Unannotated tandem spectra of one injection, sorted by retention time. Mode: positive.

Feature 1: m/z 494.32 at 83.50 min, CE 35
184.05;0.150,476.42;1.000

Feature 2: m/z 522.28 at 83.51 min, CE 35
337.32;0.274,338.32;1.000,504.68;0.119,505.34;0.164

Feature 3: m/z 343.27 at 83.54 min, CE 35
307.21;0.103,325.19;1.000

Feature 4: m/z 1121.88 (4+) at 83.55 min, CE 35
1092.43;0.046,1152.08;0.034,1196.03;0.032,1247.81;0.061,1696.19;0.034,1865.67;0.049
1882.17;0.049,1891.00;0.035,1892.84;0.090,1896.20;0.065,1918.16;0.034,1922.25;0.037
1940.29;1.000,1953.46;0.301,1963.51;0.101,1964.77;0.144,1966.17;0.163,1976.52;0.099
1989.47;0.047,1993.51;0.067,1995.92;0.129,1998.05;0.047

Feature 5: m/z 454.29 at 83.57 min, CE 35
313.30;1.000,436.23;0.080

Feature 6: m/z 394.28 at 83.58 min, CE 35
121.12;0.124,121.83;0.266,163.34;0.176,177.08;0.287,191.07;0.196,203.24;0.160
205.17;0.122,217.13;0.125,263.00;0.228,273.35;1.000,298.34;0.291,305.12;0.151
307.19;0.216,311.93;0.110,336.45;0.131,341.44;0.252,348.35;0.104,354.20;0.117
358.33;0.154,362.41;0.567,376.39;0.692,377.40;0.443

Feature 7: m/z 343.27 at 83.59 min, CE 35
307.29;0.068,325.21;1.000

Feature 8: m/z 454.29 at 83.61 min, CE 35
313.32;1.000,436.26;0.066

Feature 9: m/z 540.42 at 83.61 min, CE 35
283.46;0.074,340.48;1.000,522.14;0.088,523.07;0.044

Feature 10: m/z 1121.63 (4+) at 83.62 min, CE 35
1092.13;0.064,1095.88;0.036,1195.58;0.042,1248.01;0.130,1824.72;0.139,1877.92;0.445
1943.01;0.068,1954.97;0.243,1958.37;0.065,1959.15;0.231,1960.70;0.102,1970.16;0.856
1976.30;0.233,1980.38;0.061,1982.71;1.000,1983.73;0.048,1986.34;0.125,1987.29;0.274
1991.34;0.058,1998.21;0.489

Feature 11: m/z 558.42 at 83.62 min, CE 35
259.01;0.080,353.09;0.034,415.33;0.042,497.31;0.040,540.07;0.072,541.33;1.000

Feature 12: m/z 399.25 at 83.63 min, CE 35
213.26;0.106,218.08;0.064,227.17;0.094,241.05;0.063,255.03;0.100,257.42;0.081
269.01;0.177,276.97;0.094,282.54;0.060,283.20;0.193,285.26;0.061,297.35;0.156
311.12;0.293,325.34;0.121,338.18;0.073,340.16;0.071,350.38;0.054,353.44;0.102
355.26;0.075,363.16;0.096,381.38;1.000,382.34;0.624

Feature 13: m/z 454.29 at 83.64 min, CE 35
313.37;1.000,436.29;0.074

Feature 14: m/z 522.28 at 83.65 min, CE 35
337.30;1.000,504.26;0.156

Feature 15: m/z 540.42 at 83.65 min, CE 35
283.45;0.057,340.33;1.000,422.46;0.039,522.19;0.095,523.24;0.048

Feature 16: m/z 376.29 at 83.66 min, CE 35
157.19;0.076,161.12;0.144,183.16;0.120,205.31;0.090,208.36;0.081,217.38;0.115
223.07;0.085,244.33;0.146,258.96;0.163,281.20;0.096,287.26;0.168,289.20;0.119
291.28;0.188,323.19;0.071,327.09;0.468,330.38;0.654,335.05;0.185,339.28;0.423
341.17;1.000,345.31;0.077,358.19;0.610,359.12;0.450

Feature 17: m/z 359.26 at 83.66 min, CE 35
247.16;0.083,251.28;0.139,265.40;0.095,315.69;0.037,340.31;0.258,341.37;1.000

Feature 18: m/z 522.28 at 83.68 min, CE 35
337.35;1.000,504.21;0.159

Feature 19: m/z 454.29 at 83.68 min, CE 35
313.28;1.000,314.31;0.954,436.24;0.061,437.21;0.137

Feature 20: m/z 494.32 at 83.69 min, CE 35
184.04;0.265,476.39;0.617,477.42;1.000

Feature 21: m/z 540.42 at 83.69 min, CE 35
283.34;0.048,340.28;1.000,367.38;0.043,469.33;0.063,522.25;0.087

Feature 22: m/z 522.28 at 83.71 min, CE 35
337.36;1.000,504.26;0.155

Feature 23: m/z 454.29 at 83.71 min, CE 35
313.27;1.000,314.33;0.668,383.40;0.033,436.17;0.093,437.25;0.043

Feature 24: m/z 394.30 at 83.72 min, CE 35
122.06;0.179,135.22;0.165,149.22;0.154,163.33;0.165,191.21;0.223,203.18;0.180
217.12;0.271,245.31;0.158,271.35;0.372,273.16;1.000,305.21;0.421,310.88;0.160
316.62;0.263,341.46;0.308,345.23;0.422,348.29;0.214,353.33;0.236,359.47;0.344
362.45;0.905,376.57;0.699,377.36;0.332,394.41;0.129

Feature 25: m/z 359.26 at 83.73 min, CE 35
251.18;0.087,315.11;0.032,341.27;1.000

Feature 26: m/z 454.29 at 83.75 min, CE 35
313.28;1.000,314.37;0.716,383.46;0.036,436.29;0.111,437.37;0.069

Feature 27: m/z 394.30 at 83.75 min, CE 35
149.07;0.108,157.81;0.103,165.23;0.126,191.03;0.059,202.95;0.055,237.26;0.161
239.12;0.059,242.88;0.069,271.26;0.131,273.18;0.338,294.24;0.094,306.20;0.146
320.36;0.224,323.33;0.196,325.28;0.063,327.39;0.059,341.37;0.725,346.68;0.205
348.47;0.278,362.41;0.541,376.39;1.000,377.52;0.161

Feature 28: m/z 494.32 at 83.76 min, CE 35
184.06;0.374,185.00;0.123,451.46;0.031,476.41;0.749,477.48;1.000

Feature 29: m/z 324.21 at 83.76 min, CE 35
268.21;1.000

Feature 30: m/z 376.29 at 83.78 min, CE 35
125.68;0.051,132.05;0.038,166.20;0.030,246.45;0.040,285.24;0.050,307.94;0.045
327.30;0.084,330.40;1.000,331.49;0.049,335.49;0.068,341.33;0.344,344.78;0.063
348.49;0.035,358.11;0.277,359.23;0.294,367.28;0.118

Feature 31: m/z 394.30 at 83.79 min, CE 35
121.91;0.218,174.78;0.363,183.21;0.094,217.24;0.115,250.22;0.125,258.46;0.124
273.26;0.646,294.28;0.148,295.28;0.187,296.12;0.146,305.32;0.417,336.36;0.101
338.28;0.116,341.39;1.000,348.54;0.137,353.15;0.202,358.07;0.102,362.42;0.346
370.82;0.103,376.30;0.892,377.13;0.312,377.79;0.120

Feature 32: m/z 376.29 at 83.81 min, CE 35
135.04;0.034,155.03;0.057,187.98;0.049,239.74;0.038,249.33;0.030,291.46;0.031
308.94;0.056,312.35;0.046,327.05;0.054,330.51;1.000,331.84;0.049,341.13;0.228
348.14;0.042,349.17;0.034,358.35;0.132,359.34;0.103

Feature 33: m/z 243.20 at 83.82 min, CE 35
147.02;0.032,182.97;1.000,193.11;0.051,207.19;0.144,214.99;0.034,225.06;0.651

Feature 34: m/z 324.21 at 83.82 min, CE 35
268.17;1.000

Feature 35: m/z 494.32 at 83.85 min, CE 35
184.11;0.214,476.42;1.000

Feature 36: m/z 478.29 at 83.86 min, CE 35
337.31;0.936,459.45;0.030,460.30;1.000

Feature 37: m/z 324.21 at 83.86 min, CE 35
212.03;0.035,268.13;1.000

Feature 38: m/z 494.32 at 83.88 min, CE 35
184.02;0.194,476.38;1.000

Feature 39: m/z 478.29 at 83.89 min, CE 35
263.20;0.067,337.31;0.945,417.13;0.083,434.56;0.040,460.12;1.000

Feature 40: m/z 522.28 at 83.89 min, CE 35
337.39;0.327,338.33;1.000,504.83;0.040,505.44;0.202

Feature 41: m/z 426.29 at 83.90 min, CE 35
259.33;0.060,283.79;0.070,294.97;0.088,297.89;0.095,309.41;0.074,316.37;0.056
320.38;0.148,324.38;0.099,325.93;0.058,328.17;0.154,357.44;0.083,367.13;0.261
380.55;0.066,381.97;0.126,383.39;0.147,385.17;0.098,390.43;0.141,395.14;0.086
406.14;0.070,407.53;0.255,408.22;1.000,409.20;0.483

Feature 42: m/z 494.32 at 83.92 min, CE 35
183.99;0.231,476.41;1.000

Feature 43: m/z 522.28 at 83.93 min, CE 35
338.11;1.000,504.45;0.031,505.30;0.169

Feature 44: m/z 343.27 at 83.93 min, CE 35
307.26;0.082,325.28;1.000

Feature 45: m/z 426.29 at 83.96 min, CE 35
163.87;0.054,260.13;0.053,271.22;0.077,281.17;0.064,296.15;0.065,297.87;0.071
310.20;0.094,312.33;0.075,337.14;0.056,339.41;0.104,350.32;0.081,363.35;0.118
367.13;0.138,374.84;0.080,380.26;0.111,390.30;0.170,397.47;0.077,398.29;0.082
407.50;0.311,408.24;1.000,409.29;0.386,411.48;0.106

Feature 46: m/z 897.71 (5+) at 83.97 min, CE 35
788.08;0.041,830.83;0.055,874.16;0.129,879.50;0.063,921.61;0.040,941.52;0.053
1011.41;0.058,1040.63;0.045,1064.14;0.080,1092.08;0.043,1888.26;0.072,1903.16;0.332
1924.36;0.040,1939.31;1.000,1944.32;0.304,1945.77;0.050,1949.59;0.067,1952.59;0.450
1959.40;0.050,1965.21;0.041,1992.14;0.061,1994.18;0.155

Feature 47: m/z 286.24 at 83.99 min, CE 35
86.03;0.082,132.09;0.910,239.96;0.300,268.10;1.000

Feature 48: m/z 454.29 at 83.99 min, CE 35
313.38;1.000,383.41;0.048,400.91;0.036,436.20;0.256

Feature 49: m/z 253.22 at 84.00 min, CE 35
125.09;0.033,150.96;0.143,156.99;0.033,182.99;0.084,197.30;0.030,217.18;0.129
225.13;0.034,235.15;1.000,238.19;0.048,253.10;0.049

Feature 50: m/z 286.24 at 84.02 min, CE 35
85.95;0.059,131.97;0.797,239.55;0.051,240.18;0.219,268.09;1.000,269.01;0.033

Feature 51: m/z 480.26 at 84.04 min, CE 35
196.25;0.257,223.04;0.141,287.61;0.129,302.86;0.137,322.24;0.163,335.39;0.274
336.37;0.124,338.35;0.642,339.41;0.356,366.29;0.142,391.37;0.819,395.20;0.174
415.12;0.127,417.99;0.193,434.14;0.128,435.64;0.161,436.54;0.353,456.67;0.164
461.35;0.916,462.36;1.000,463.21;0.685,470.95;0.143

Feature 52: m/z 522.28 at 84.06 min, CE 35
337.34;1.000,504.22;0.189

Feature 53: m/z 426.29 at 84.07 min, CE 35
220.27;0.043,247.09;0.054,253.20;0.105,271.52;0.083,285.13;0.057,297.79;0.092
328.04;0.063,363.40;0.065,364.49;0.045,366.51;0.040,370.30;0.041,376.44;0.051
379.56;0.051,380.46;0.121,390.13;0.039,393.45;0.042,395.47;0.126,398.46;0.039
407.43;0.481,408.40;1.000,409.24;0.433,411.14;0.043

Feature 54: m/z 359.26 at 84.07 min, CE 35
251.17;0.059,340.32;0.756,341.27;1.000

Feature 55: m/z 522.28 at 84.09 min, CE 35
337.28;1.000,504.17;0.198

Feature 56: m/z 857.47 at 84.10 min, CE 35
381.42;0.656,412.90;0.690,495.42;0.530,575.21;0.433,638.60;0.134,644.14;0.361
737.68;0.135,744.29;0.146,785.56;0.361,794.49;1.000,797.52;0.691,810.93;0.161
820.82;0.521,839.07;0.338,839.72;0.214

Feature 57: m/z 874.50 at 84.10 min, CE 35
571.20;0.199,588.77;0.638,589.67;0.319,594.77;0.642,599.74;0.391,677.77;0.112
689.78;0.137,702.28;0.274,743.47;0.226,758.65;0.199,777.56;1.000,783.88;0.198
786.61;0.586,787.54;0.333,800.38;0.580,818.83;0.406,821.65;0.197,828.30;0.096
829.89;0.267,844.39;0.231,856.15;0.538,856.77;0.276

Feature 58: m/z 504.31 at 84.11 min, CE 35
272.15;0.042,290.30;0.031,363.33;0.178,364.34;0.880,384.28;0.079,386.34;0.037
444.40;0.042,462.17;0.041,469.54;0.031,486.42;0.217,487.39;1.000

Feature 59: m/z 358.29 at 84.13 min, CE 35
311.38;0.045,340.30;1.000

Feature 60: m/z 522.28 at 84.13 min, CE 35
337.32;1.000,504.19;0.199

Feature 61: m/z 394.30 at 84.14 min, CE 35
191.07;0.120,257.21;0.277,271.21;0.110,273.36;0.166,282.37;0.132,289.36;0.398
295.50;0.138,297.83;0.124,305.46;0.162,307.24;0.105,312.39;0.137,328.61;0.083
334.63;0.149,341.23;0.282,348.44;0.196,349.18;0.078,350.39;0.324,352.92;0.164
362.40;0.929,363.39;0.129,376.42;1.000,377.31;0.248

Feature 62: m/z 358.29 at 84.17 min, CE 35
311.27;0.034,340.29;1.000

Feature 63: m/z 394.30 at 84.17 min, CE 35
202.96;0.038,217.39;0.046,259.15;0.041,261.51;0.055,271.23;0.074,273.10;0.041
276.37;0.052,277.04;0.044,289.23;0.147,313.22;0.039,331.13;0.049,341.37;0.218
342.91;0.044,349.05;0.043,350.26;0.073,358.96;0.069,362.42;1.000,365.18;0.063
374.42;0.059,376.30;0.827,377.11;0.149,384.92;0.048

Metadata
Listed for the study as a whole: food metagenome, blank sample
Mass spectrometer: LTQ-FT (Thermo Fisher Scientific)
This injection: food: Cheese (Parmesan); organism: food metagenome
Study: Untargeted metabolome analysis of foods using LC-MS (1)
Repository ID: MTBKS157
